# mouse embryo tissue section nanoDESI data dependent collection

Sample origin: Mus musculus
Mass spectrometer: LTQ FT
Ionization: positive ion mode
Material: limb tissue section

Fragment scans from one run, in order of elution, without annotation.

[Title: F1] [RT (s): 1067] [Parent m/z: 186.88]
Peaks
99.020; 331
113.029; 150
122.998; 211
127.065; 607
131.083; 368
141.045; 278
145.168; 445
151.009; 745
155.061; 2649
158.144; 188
159.121; 399
168.205; 1860
169.106; 10000
169.967; 606

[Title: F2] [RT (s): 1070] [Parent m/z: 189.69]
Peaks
100.980; 4519
109.138; 747
113.059; 751
117.074; 1071
126.957; 2527
131.008; 1242
133.034; 2267
135.081; 736
143.070; 3789
147.141; 2115
161.125; 5059
171.044; 10000
171.997; 5215
173.053; 9106

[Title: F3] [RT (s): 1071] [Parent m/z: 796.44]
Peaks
339.037; 1316
431.284; 1073
510.584; 1947
513.475; 1093
671.606; 4333
672.645; 1970
673.546; 7275
718.189; 1126
719.234; 1167
736.295; 2444
737.353; 10000
738.559; 4124
768.827; 1771
778.222; 2188

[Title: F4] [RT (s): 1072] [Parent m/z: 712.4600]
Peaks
405.187; 609
429.155; 3137
430.198; 10000
587.327; 1141
594.821; 726
595.893; 632
651.424; 529
653.253; 1781
654.398; 605
667.422; 893
679.019; 573
680.708; 590
693.647; 658
695.490; 528

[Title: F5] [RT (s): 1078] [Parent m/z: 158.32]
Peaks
53.969; 890
56.971; 278
81.919; 2644
83.033; 188
97.094; 241
102.074; 989
102.973; 588
111.036; 312
115.063; 208
121.024; 279
129.896; 10000
139.092; 1473
140.086; 675
141.104; 807

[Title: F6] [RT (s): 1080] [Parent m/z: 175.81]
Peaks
87.002; 1718
88.962; 630
115.057; 438
119.081; 1234
129.046; 10000
130.001; 401
131.095; 1542
133.126; 2441
134.098; 424
143.073; 1035
146.995; 624
157.010; 2754
158.088; 2654
159.015; 3455

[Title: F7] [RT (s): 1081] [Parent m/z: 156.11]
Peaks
74.054; 1296
81.027; 494
84.983; 1368
95.029; 778
96.885; 584
109.039; 1655
110.137; 913
112.065; 4839
113.094; 557
127.140; 700
128.112; 468
136.984; 10000
138.039; 7471
139.025; 1344

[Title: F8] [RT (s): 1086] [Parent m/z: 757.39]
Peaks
281.115; 982
430.200; 814
475.452; 793
573.437; 1243
574.522; 1218
633.524; 622
634.475; 659
697.399; 10000
698.394; 2761
699.462; 650
712.230; 616
729.500; 659
738.082; 672
739.379; 631

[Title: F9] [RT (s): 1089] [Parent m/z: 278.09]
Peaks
157.097; 351
158.020; 109
203.012; 10000
204.061; 1177
231.896; 828
259.265; 281
260.289; 123
261.261; 178

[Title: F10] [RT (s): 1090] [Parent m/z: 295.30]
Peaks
170.059; 2844
207.119; 1963
220.162; 10000
223.256; 1743
234.264; 1093
235.275; 3320
237.192; 1893
248.182; 1879
251.163; 2269
262.053; 3435
263.307; 764
266.197; 2595
276.264; 1249
277.337; 1346

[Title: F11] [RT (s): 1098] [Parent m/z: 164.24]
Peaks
88.972; 3198
101.012; 1155
105.011; 6172
106.930; 8682
107.911; 1228
109.117; 690
117.100; 811
121.101; 6343
122.944; 976
135.144; 1102
137.183; 1124
145.128; 10000
146.111; 2905
147.095; 7363

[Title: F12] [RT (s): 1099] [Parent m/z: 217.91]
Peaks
78.888; 2050
80.907; 2720
84.990; 5601
93.023; 4585
106.935; 5020
129.129; 3430
135.147; 1508
144.090; 2164
147.150; 3081
155.026; 10000
159.164; 1224
161.195; 3479
189.158; 5928
199.140; 7202

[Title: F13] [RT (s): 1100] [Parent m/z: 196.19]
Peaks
88.929; 1316
113.861; 246
125.162; 182
133.017; 994
134.098; 245
135.047; 202
149.031; 355
151.031; 609
153.172; 498
164.109; 176
167.038; 863
177.167; 10000
178.150; 4863
179.034; 1362

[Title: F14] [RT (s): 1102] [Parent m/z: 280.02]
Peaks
149.030; 3115
150.074; 191
167.021; 131
201.164; 134
204.901; 10000
206.040; 1230
223.062; 175
233.073; 170
261.099; 153
262.141; 112
263.213; 151
265.093; 286

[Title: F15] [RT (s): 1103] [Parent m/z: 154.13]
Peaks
69.043; 663
71.889; 333
79.035; 660
93.053; 1107
94.933; 764
96.935; 1121
107.989; 349
111.007; 601
125.057; 2559
125.949; 1012
127.010; 126
135.150; 3057
136.077; 10000
138.029; 370

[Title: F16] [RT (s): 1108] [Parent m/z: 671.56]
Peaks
389.186; 7378
546.307; 3450
547.381; 3582
548.402; 2415
598.251; 2462
611.383; 6118
612.529; 4192
613.406; 10000
626.246; 1968
627.198; 1927
642.373; 3450
643.213; 3813
644.346; 2629
652.429; 1902

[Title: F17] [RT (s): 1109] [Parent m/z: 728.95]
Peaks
545.431; 2020
603.448; 2209
604.494; 1472
605.476; 2217
623.349; 1285
653.302; 2290
654.265; 1136
655.351; 1377
668.431; 1664
669.406; 10000
670.409; 4187
699.276; 7236
700.265; 3413
701.306; 1148

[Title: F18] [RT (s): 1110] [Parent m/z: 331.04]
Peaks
148.128; 1209
174.881; 1962
176.867; 2534
200.076; 673
206.136; 2079
207.175; 682
252.867; 10000
254.007; 3645
256.208; 749
266.899; 856
271.817; 2939
273.304; 1937
295.208; 1914
303.110; 1396

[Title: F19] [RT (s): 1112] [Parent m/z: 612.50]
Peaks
267.122; 2344
305.194; 4844
329.181; 1569
330.162; 3350
331.263; 2529
355.156; 8833
356.173; 8301
357.105; 10000
358.056; 1890
414.945; 1890
487.768; 1426
553.531; 1912
594.216; 1816
595.259; 1724

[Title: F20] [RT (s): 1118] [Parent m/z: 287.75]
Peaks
162.959; 1072
168.980; 1896
169.965; 8228
176.116; 1775
177.149; 1033
186.975; 1930
214.070; 1426
215.130; 1008
228.203; 4771
228.992; 10000
229.935; 7681
243.079; 1126
244.976; 1482
258.923; 2720

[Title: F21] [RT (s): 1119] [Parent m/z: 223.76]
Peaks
110.115; 1067
162.968; 1321
164.036; 1406
164.962; 10000
166.018; 2942
179.217; 1941
180.121; 1067
181.195; 1267
191.068; 2612
195.192; 4719
196.146; 1837
204.999; 3357
206.117; 9795
207.103; 4304

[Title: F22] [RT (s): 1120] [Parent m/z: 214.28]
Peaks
83.971; 1375
102.107; 763
109.148; 1708
111.056; 3594
136.923; 1497
154.025; 1003
156.079; 473
158.151; 10000
178.164; 3176
181.230; 3711
196.245; 6050
197.247; 4858

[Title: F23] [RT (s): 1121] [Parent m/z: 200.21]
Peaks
72.980; 1014
88.036; 1174
101.906; 4485
111.138; 7344
112.154; 2507
129.130; 1873
136.985; 1963
142.896; 1116
153.995; 1433
163.150; 4309
169.083; 863
181.021; 10000
182.172; 6948
183.122; 4585

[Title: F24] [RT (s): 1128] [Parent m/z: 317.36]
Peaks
135.046; 4399
148.024; 6440
170.060; 2922
179.062; 1759
200.952; 4912
207.107; 2104
248.965; 5176
255.206; 1653
258.281; 3577
259.107; 6753
260.207; 1781
271.114; 10000
272.056; 2230
284.033; 1628

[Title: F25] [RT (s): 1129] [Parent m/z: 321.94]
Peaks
151.025; 10000
173.180; 2502
190.995; 2271
205.102; 3245
253.106; 2517
263.239; 5234
264.279; 5083
275.327; 2419
276.135; 5073
290.306; 2859
292.750; 6670
294.260; 8657
303.211; 5967
304.206; 9341

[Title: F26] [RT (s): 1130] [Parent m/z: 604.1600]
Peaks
321.222; 4006
349.224; 2144
420.353; 2366
431.669; 2053
477.037; 2061
478.370; 1740
529.299; 1555
533.340; 3013
544.255; 5396
545.288; 10000
557.327; 2091
575.458; 3276
586.708; 2404
596.652; 1785

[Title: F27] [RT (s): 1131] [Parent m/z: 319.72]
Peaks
98.994; 1166
150.197; 1487
169.168; 2317
204.072; 1750
232.062; 1376
241.071; 2241
256.101; 2581
259.226; 1473
277.281; 2253
284.286; 1394
287.209; 2935
301.225; 10000
302.224; 6455
302.896; 2057

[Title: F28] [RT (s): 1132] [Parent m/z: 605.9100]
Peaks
323.128; 4231
423.452; 1776
430.203; 3550
479.324; 2515
480.293; 1930
546.209; 6890
547.328; 8032
548.403; 2435
559.068; 1924
561.298; 4116
562.295; 1949
587.279; 10000
588.395; 2832
589.173; 2413

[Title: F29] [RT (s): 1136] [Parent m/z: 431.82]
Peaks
288.916; 397
305.197; 436
306.200; 579
326.282; 420
327.284; 1254
341.259; 399
359.210; 513
371.703; 341
373.137; 349
390.940; 384
402.174; 1991
403.191; 10000
404.154; 2010
405.246; 445

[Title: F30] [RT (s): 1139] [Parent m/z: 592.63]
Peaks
297.269; 2656
354.173; 2018
378.382; 1980
411.373; 3145
416.510; 2671
465.020; 5337
469.337; 2712
505.222; 2466
533.336; 10000
534.151; 2471
549.508; 2810
562.737; 2317
573.714; 5420
575.455; 4639

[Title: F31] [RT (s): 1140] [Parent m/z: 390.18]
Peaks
134.830; 2300
239.252; 1647
264.187; 7256
265.143; 1464
298.036; 1658
301.194; 1976
327.101; 2517
331.411; 3442
335.286; 2137
353.662; 1064
355.278; 3384
371.309; 2365
372.409; 5923
373.321; 10000

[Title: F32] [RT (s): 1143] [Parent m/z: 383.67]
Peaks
145.097; 837
241.038; 663
250.230; 406
252.041; 644
307.918; 463
321.030; 1028
327.350; 796
328.378; 656
339.173; 1006
349.153; 3579
365.451; 1295
366.454; 497
367.298; 10000
369.357; 404

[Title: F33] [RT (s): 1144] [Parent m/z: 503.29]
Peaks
183.952; 924
281.087; 2703
303.378; 742
316.218; 1261
362.147; 964
428.228; 736
443.224; 1857
444.262; 1016
445.327; 1722
467.363; 936
474.524; 1342
484.793; 1191
485.440; 10000
486.409; 4072

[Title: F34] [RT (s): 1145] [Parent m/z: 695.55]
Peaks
385.435; 2739
504.943; 1886
513.592; 2676
570.537; 5894
571.634; 10000
572.571; 4905
635.416; 3638
636.419; 4617
637.341; 7559
648.784; 1995
650.534; 4949
652.458; 2006
676.420; 8374
677.420; 4006

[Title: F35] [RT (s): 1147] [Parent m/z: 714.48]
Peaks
310.094; 2515
425.185; 2247
479.284; 3645
511.396; 3379
589.594; 8037
590.929; 7739
595.493; 2445
624.375; 2229
647.381; 2734
654.518; 4094
655.506; 10000
656.388; 5977
686.780; 4077
697.312; 3835

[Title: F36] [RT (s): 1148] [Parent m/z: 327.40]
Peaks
175.032; 462
215.035; 1138
233.093; 1315
250.975; 2382
252.123; 728
263.141; 626
269.250; 447
280.338; 1162
283.207; 1910
291.215; 1301
294.129; 10000
295.300; 970
308.125; 446
309.173; 1985

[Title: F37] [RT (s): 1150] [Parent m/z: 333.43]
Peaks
98.892; 1819
206.136; 6782
207.088; 10000
208.161; 1317
240.277; 4131
261.060; 4204
274.184; 2634
275.118; 1837
276.106; 2842
287.245; 2734
301.001; 2136
305.131; 2195
314.275; 1320
315.206; 2197

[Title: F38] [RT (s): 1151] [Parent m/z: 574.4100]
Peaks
449.371; 1907
456.977; 1429
457.782; 1021
458.811; 1462
513.697; 1797
514.551; 4324
515.349; 10000
516.407; 2551
517.239; 1169
528.355; 1677
529.418; 1224
548.198; 2871
555.663; 3325
556.614; 1277

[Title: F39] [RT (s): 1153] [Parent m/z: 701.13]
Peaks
517.486; 2430
574.935; 1102
575.611; 3901
577.349; 1646
629.151; 877
640.318; 2517
641.367; 10000
642.408; 4392
643.443; 4741
654.660; 792
655.610; 1089
664.581; 777
683.288; 1077
684.357; 956

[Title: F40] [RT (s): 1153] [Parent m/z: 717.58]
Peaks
224.803; 1274
294.208; 760
300.347; 729
349.356; 715
375.101; 1074
502.372; 1685
533.479; 1215
570.186; 1150
599.991; 894
615.574; 1471
657.540; 10000
659.460; 3013
682.404; 1011
685.989; 1395

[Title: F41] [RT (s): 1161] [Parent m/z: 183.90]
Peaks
95.050; 505
99.040; 436
104.938; 2942
109.072; 282
123.012; 1270
126.991; 2186
137.122; 709
138.076; 737
147.161; 456
154.970; 10000
156.025; 668
165.106; 4922
166.114; 804
167.047; 507

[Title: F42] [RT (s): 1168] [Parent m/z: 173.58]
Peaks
83.027; 529
95.054; 1063
99.043; 513
112.974; 2019
114.148; 513
127.078; 956
131.160; 1024
137.015; 716
138.113; 1348
141.019; 2109
145.089; 2480
154.982; 10000
156.068; 3350
157.103; 1615

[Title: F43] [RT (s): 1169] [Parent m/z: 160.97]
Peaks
60.041; 2744
82.967; 626
100.993; 5869
103.026; 296
103.868; 545
105.044; 500
114.920; 6929
116.992; 2289
119.028; 536
129.135; 2214
132.050; 599
132.959; 10000
143.134; 2512
144.172; 580

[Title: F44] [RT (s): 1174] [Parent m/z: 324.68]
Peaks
206.955; 2522
209.225; 1327
214.079; 2371
257.040; 1301
262.047; 1854
264.241; 1705
265.026; 2715
266.030; 1216
266.902; 2373
278.208; 1410
279.216; 1411
280.167; 2292
306.177; 10000
307.255; 9448

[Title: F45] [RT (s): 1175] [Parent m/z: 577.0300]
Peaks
305.181; 989
430.094; 979
502.244; 1174
503.141; 984
517.255; 10000
518.227; 4475
519.078; 3127
519.947; 1310
530.201; 973
531.164; 952
533.012; 1017
544.362; 1700
558.132; 1819
559.186; 2842

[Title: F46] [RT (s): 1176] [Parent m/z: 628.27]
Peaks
445.328; 1917
503.274; 5952
504.501; 2937
505.359; 3594
567.063; 1560
568.277; 3799
569.261; 10000
570.359; 3237
582.177; 2307
583.148; 2471
584.295; 2058
609.250; 3159
610.218; 3989
611.321; 2935

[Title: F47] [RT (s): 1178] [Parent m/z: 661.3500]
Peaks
347.392; 1635
390.045; 1571
419.238; 5400
536.064; 3228
592.980; 2361
601.351; 10000
602.492; 5674
603.688; 1775
626.154; 4426
632.468; 3633
635.397; 1633
641.855; 2432
642.502; 1559
659.666; 2374

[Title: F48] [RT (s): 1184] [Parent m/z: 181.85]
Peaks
93.079; 854
100.027; 1013
105.004; 1631
107.120; 1096
110.988; 812
121.138; 2793
122.951; 8599
135.117; 4126
137.126; 745
139.105; 1327
149.190; 717
163.113; 10000
164.102; 2825
165.048; 1257

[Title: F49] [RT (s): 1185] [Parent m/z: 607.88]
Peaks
221.013; 6523
321.320; 1936
369.062; 7642
380.972; 2334
387.715; 2886
434.118; 3118
505.731; 2642
516.987; 2837
533.535; 2966
544.011; 2455
549.247; 9785
589.541; 5288
590.469; 5166
591.638; 10000

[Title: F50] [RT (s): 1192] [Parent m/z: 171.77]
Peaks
82.962; 449
92.984; 291
95.024; 447
96.995; 608
108.997; 521
111.112; 753
119.005; 559
125.002; 1359
135.151; 1514
137.077; 3743
143.066; 370
153.058; 10000
154.063; 1124
155.059; 4949

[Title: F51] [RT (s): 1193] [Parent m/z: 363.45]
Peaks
149.109; 6704
246.288; 1243
246.893; 10000
251.182; 173
265.043; 2952
318.193; 269
344.072; 230
345.096; 284

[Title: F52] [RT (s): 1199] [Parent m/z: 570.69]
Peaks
393.830; 1510
414.126; 2422
432.448; 2008
468.523; 2347
500.567; 1266
510.108; 1482
524.740; 1599
526.070; 7886
530.881; 1849
536.606; 3499
543.909; 2454
551.495; 4736
553.337; 10000
554.669; 1312

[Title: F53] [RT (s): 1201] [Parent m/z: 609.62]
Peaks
221.183; 857
267.134; 1561
281.038; 999
355.159; 10000
484.507; 771
508.420; 693
538.574; 726
548.483; 750
549.620; 677
550.323; 677
551.185; 1545
577.347; 1342
591.685; 1115
592.521; 861

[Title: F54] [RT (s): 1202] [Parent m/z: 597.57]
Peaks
356.864; 8335
358.081; 5840
374.869; 4651
393.277; 4231
441.232; 3455
451.401; 5947
466.205; 4158
479.288; 3555
528.827; 4709
538.082; 6177
539.243; 4519
550.465; 3181
579.259; 6807
580.008; 10000

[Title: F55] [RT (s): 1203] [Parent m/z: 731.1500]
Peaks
416.325; 2966
469.941; 3237
483.913; 3093
503.699; 3064
564.911; 2871
585.283; 3811
599.734; 2651
663.226; 2175
671.387; 4717
672.592; 2708
676.042; 2952
685.183; 5107
712.297; 10000
713.358; 3669

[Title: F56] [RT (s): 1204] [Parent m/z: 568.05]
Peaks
321.081; 3010
400.092; 1564
442.268; 1982
456.382; 1561
478.248; 2476
493.044; 1957
496.378; 2104
507.341; 3313
522.198; 4824
524.010; 1747
537.216; 2080
549.125; 10000
550.288; 8892
551.429; 6733

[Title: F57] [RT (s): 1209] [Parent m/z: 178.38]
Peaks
81.041; 1533
89.051; 1818
89.985; 1136
95.035; 2786
96.009; 1066
106.982; 3845
121.021; 10000
122.107; 1825
135.041; 2983
136.048; 1066
149.096; 3574
150.133; 1805
159.145; 2189
161.129; 3428

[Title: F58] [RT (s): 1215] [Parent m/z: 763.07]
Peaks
579.360; 1198
649.212; 942
652.232; 1151
691.247; 922
694.963; 1396
703.203; 10000
704.224; 4543
717.352; 1327
718.226; 1274
719.190; 1431
720.361; 1765
744.176; 4617
745.377; 3176
746.180; 1177

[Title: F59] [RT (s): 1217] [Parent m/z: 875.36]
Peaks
568.361; 5264
750.285; 5918
800.231; 4282
810.143; 4136
815.317; 8271
816.437; 5884
817.371; 9844
830.570; 7271
832.146; 7290
842.041; 5928
855.830; 5454
856.558; 9326
857.211; 4709
858.232; 10000

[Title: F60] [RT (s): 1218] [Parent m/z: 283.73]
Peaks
97.974; 353
126.064; 528
158.063; 7163
159.101; 455
207.210; 892
209.028; 2432
236.935; 10000
238.029; 964
251.068; 3496
253.105; 3569
254.320; 828
255.059; 3293
256.034; 555
265.162; 570
